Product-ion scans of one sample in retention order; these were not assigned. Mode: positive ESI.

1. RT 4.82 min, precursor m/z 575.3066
mass,INTENSITY
575.314,85
573.305,23
463.262,20
461.255,41
417.233,22
403.208,18
388.209,29
387.197,21
383.205,33
363.217,32
361.195,23
351.185,29
335.215,43
335.181,22
228.131,32
227.129,100
214.113,19
213.116,53
199.094,25
189.111,19
171.103,59
125.096,49

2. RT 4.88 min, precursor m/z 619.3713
mass,INTENSITY
619.377,100
617.354,62
616.346,18
445.254,22
431.264,17
429.257,17
407.200,17
401.235,20
393.223,16
391.217,16
363.218,20
321.207,19
319.190,25
317.161,16
309.183,17
293.170,18
291.160,18
273.177,21
227.181,16
227.128,18
225.104,22
125.051,17

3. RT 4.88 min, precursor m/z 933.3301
mass,INTENSITY
933.339,100
929.516,19
658.429,22
575.296,21
563.214,25
559.326,22
495.356,24
463.307,17
461.195,20
434.333,18
414.171,17
413.221,18
401.224,26
351.218,26
326.180,17
291.104,19
268.185,18
250.188,17
217.042,23
207.138,21
177.055,40
137.059,21

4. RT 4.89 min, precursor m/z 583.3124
mass,INTENSITY
583.314,100
581.335,52
580.364,23
563.324,18
437.260,18
437.225,31
423.210,20
395.205,19
373.205,21
309.198,25
249.145,21
241.147,22
233.108,19
229.083,24
211.119,21
199.063,18
195.098,19
171.100,24
149.073,22
135.078,22
106.079,19
97.094,17

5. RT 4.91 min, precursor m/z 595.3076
mass,INTENSITY
595.312,100
593.376,30
593.368,52
593.326,72
592.350,25
493.269,29
480.267,23
477.280,23
435.233,22
435.194,29
408.210,34
391.196,36
379.202,22
377.192,50
279.161,30
275.126,23
215.112,22
211.092,22
209.080,57
207.136,23
173.129,25
171.101,25

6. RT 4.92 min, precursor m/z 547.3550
mass,INTENSITY
547.358,100
545.346,44
529.338,16
529.332,15
431.275,9
388.240,10
387.234,40
375.186,10
369.226,17
359.245,10
347.227,9
317.168,14
309.173,12
277.179,15
245.135,13
235.056,9
217.145,12
177.088,9
171.103,29
153.093,11
125.099,10
97.098,9

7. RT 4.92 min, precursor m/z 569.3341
mass,INTENSITY
569.332,100
567.426,15
567.339,38
489.305,14
481.226,15
452.237,16
409.222,48
381.224,33
325.211,15
315.188,16
299.122,17
275.126,15
227.130,33
197.090,15
195.094,15
171.095,16
165.096,17
155.058,14
151.077,17
125.098,14
119.088,20
109.098,18

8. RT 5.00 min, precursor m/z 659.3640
mass,INTENSITY
657.355,78
643.357,36
535.245,43
485.284,37
471.272,56
453.249,39
435.238,36
415.243,36
401.213,39
391.212,42
374.201,39
315.199,38
311.204,49
303.119,36
275.159,41
235.065,43
231.146,40
227.128,100
195.113,39
179.109,47
147.078,49
145.107,43

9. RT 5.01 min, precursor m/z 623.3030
mass,INTENSITY
623.301,100
621.392,34
621.343,33
620.374,12
619.385,18
609.298,14
437.214,31
435.193,35
419.234,14
249.109,12
245.134,12
227.125,26
211.093,18
209.076,22
191.107,17
188.087,12
171.098,18
143.088,12
135.080,13
109.068,16
107.084,14
97.101,16

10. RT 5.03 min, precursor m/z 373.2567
mass,INTENSITY
373.257,100
357.156,2
350.107,2
307.166,2
270.269,3
269.265,21
269.140,3
268.264,66
245.140,2
212.216,3
211.205,3
197.076,2
179.105,3
163.944,2
161.128,2
140.959,2
134.103,2
121.066,2
110.106,2
107.101,2
88.921,2
49.898,2

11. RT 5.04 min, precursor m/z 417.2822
mass,INTENSITY
417.282,100
415.246,3
415.214,2
413.370,2
327.150,2
320.192,3
299.165,2
294.261,2
285.123,2
283.086,2
258.080,2
256.215,2
221.950,2
204.196,2
195.133,2
195.094,2
172.963,2
151.007,3
142.082,2
111.080,3
88.923,2
75.963,2

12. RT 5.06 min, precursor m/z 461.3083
mass,INTENSITY
461.307,100
459.312,4
459.269,5
459.230,8
450.408,4
414.953,4
305.178,4
287.219,4
263.169,4
263.129,4
261.148,4
243.841,4
217.156,4
203.073,4
195.113,4
175.116,4
175.051,4
161.060,4
143.084,4
131.011,4
122.100,4
121.100,4

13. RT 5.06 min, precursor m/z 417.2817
mass,INTENSITY
417.281,100
401.245,16
359.210,11
355.141,8
301.186,10
299.093,9
279.102,10
273.153,8
261.159,9
253.045,8
251.119,9
238.118,10
217.107,8
209.114,8
199.077,8
184.062,8
179.110,14
172.151,7
153.090,8
147.118,8
143.051,8
130.077,8

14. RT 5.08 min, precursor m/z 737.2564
mass,INTENSITY
737.255,100
735.411,27
735.359,22
734.464,25
734.427,20
733.442,29
551.300,13
543.197,20
481.282,14
445.232,13
419.236,12
416.221,13
391.245,14
371.214,16
337.195,18
292.175,17
251.129,15
227.123,13
193.124,13
184.072,21
177.060,24
147.115,14

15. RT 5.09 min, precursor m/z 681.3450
mass,INTENSITY
681.344,100
679.453,28
679.370,12
679.331,14
667.368,12
493.231,27
458.300,11
438.221,14
367.211,11
365.138,15
339.174,12
335.194,10
269.134,11
267.123,25
245.064,12
227.129,12
211.094,11
184.074,24
177.057,11
171.102,15
163.115,11
97.102,12

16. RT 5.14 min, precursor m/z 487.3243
mass,INTENSITY
487.321,100
485.337,23
485.275,24
445.286,33
369.201,21
295.199,19
289.141,19
280.255,20
212.163,20
209.118,37
206.078,20
189.129,19
178.148,19
177.090,21
159.087,19
155.090,21
147.118,19
147.079,19
131.087,23
119.082,19
111.084,21
77.985,21

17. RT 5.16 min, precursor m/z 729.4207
mass,INTENSITY
727.409,100
726.488,48
726.432,47
726.383,54
436.261,48
429.211,48
417.264,65
417.222,64
372.233,72
371.225,46
367.213,66
345.161,56
333.164,47
293.127,52
229.127,48
227.128,83
223.166,60
151.077,50
149.094,50
139.074,48
111.085,46
109.102,64

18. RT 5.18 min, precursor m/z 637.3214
mass,INTENSITY
637.318,100
635.374,39
634.385,24
599.350,23
581.243,30
477.281,23
449.212,28
419.233,29
401.220,22
401.185,22
393.216,32
333.203,22
321.201,24
249.162,22
223.103,21
199.152,33
163.112,22
155.101,23
135.114,26
133.101,23
123.044,21
109.102,27

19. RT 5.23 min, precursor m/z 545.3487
mass,INTENSITY
545.342,100
543.325,41
529.342,15
515.337,19
489.318,18
487.303,18
473.302,19
432.265,15
429.260,44
351.216,14
345.196,17
289.179,15
279.162,23
266.111,14
261.069,15
231.107,17
163.077,21
153.091,15
141.093,15
125.096,24
122.875,15
105.068,20

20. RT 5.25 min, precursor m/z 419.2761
mass,INTENSITY
419.277,100
417.257,15
402.264,7
385.255,6
321.350,5
277.177,5
241.042,6
240.147,5
222.083,6
199.145,5
189.932,5
183.124,5
181.072,6
175.151,6
174.079,6
171.145,6
169.006,5
163.146,6
147.113,6
134.099,8
107.085,6
91.062,6

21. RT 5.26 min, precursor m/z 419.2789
mass,INTENSITY
419.275,100
417.258,17
415.159,7
402.263,8
381.964,7
361.165,7
357.208,14
331.031,7
302.175,8
291.922,8
252.138,8
251.121,11
211.116,8
209.124,7
175.114,8
161.120,7
156.075,7
151.144,7
133.097,8
119.050,7
116.049,8
110.033,9

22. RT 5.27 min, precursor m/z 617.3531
mass,INTENSITY
617.362,100
615.424,33
615.357,71
503.295,23
501.317,30
477.308,25
419.242,26
417.255,29
411.244,24
397.205,29
375.210,24
335.181,28
295.152,26
291.167,26
233.150,26
227.128,51
225.181,23
215.040,22
193.125,28
165.092,27
107.088,21
105.068,34

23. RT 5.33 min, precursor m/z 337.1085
mass,INTENSITY
337.105,100
335.205,12
334.273,11
333.068,11
281.018,13
273.197,12
249.044,12
229.107,13
228.199,12
194.109,13
193.088,13
181.093,11
150.056,11
149.057,19
121.023,13
119.085,12
107.054,15
106.033,12
105.036,25
93.006,15
92.057,14
68.070,15

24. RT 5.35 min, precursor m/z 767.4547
mass,INTENSITY
767.457,100
765.461,12
765.409,26
580.345,11
579.346,23
577.308,11
511.346,15
461.263,9
457.261,12
451.285,13
437.213,14
353.227,24
349.210,9
337.099,12
285.150,13
227.126,22
211.094,12
171.102,12
135.080,9
125.096,13
123.082,11
97.102,9

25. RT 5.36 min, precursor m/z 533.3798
mass,INTENSITY
533.381,100
531.359,62
530.348,20
517.326,15
475.270,16
472.274,10
407.192,10
398.202,10
389.230,14
319.198,10
317.160,15
316.704,10
313.140,11
303.151,10
275.130,15
268.136,11
267.158,14
249.148,16
229.095,10
227.133,16
167.114,10
150.065,11

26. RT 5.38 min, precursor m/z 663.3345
mass,INTENSITY
663.338,100
661.414,25
660.449,8
493.234,10
476.228,13
475.377,9
475.227,16
453.250,9
438.230,11
437.218,17
293.102,9
291.112,9
249.110,22
233.163,9
227.122,10
221.109,10
211.096,8
171.099,9
163.110,13
155.101,11
145.098,10
123.077,10

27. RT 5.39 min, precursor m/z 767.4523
mass,INTENSITY
767.450,100
765.444,58
749.440,30
747.406,23
595.303,22
579.340,30
451.282,23
445.270,19
437.207,49
417.217,29
409.209,20
377.249,26
353.233,27
335.172,26
265.107,21
251.123,22
219.103,23
211.092,29
171.098,31
153.101,28
125.095,20
125.055,25

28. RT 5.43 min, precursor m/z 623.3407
mass,INTENSITY
623.337,100
621.423,64
621.410,62
621.392,54
621.312,23
620.388,19
437.211,52
435.238,19
403.251,18
395.268,22
361.239,18
350.174,16
337.108,15
327.193,15
227.131,18
211.094,16
209.112,32
171.098,19
162.104,16
147.078,16
131.085,22
123.084,19

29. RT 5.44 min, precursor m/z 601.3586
mass,INTENSITY
601.367,100
599.359,66
599.263,25
598.369,26
598.337,23
445.290,24
369.104,21
333.213,31
313.162,23
289.133,21
259.107,25
249.185,23
249.013,22
245.139,21
241.138,36
239.142,25
227.129,47
171.098,43
128.828,21
125.096,26
109.098,29
81.896,21

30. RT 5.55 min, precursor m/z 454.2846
mass,INTENSITY
454.283,100
452.265,29
451.267,56
416.030,25
336.173,24
313.278,48
282.280,52
237.186,27
215.087,39
215.022,28
205.160,25
182.097,27
179.182,27
178.076,27
167.114,39
161.097,29
158.098,24
157.100,29
147.120,26
139.083,24
129.024,24
105.067,25

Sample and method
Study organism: Homo sapiens
Instrument: maXis
Preparation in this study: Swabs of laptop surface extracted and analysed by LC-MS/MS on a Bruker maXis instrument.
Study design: Swab samples were collected from a laptop surface and analysed by LC-MS/MS to profile surface chemistry.
This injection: material: laptop surface swab; setting: laptop surface
Data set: laptop v3
Accession: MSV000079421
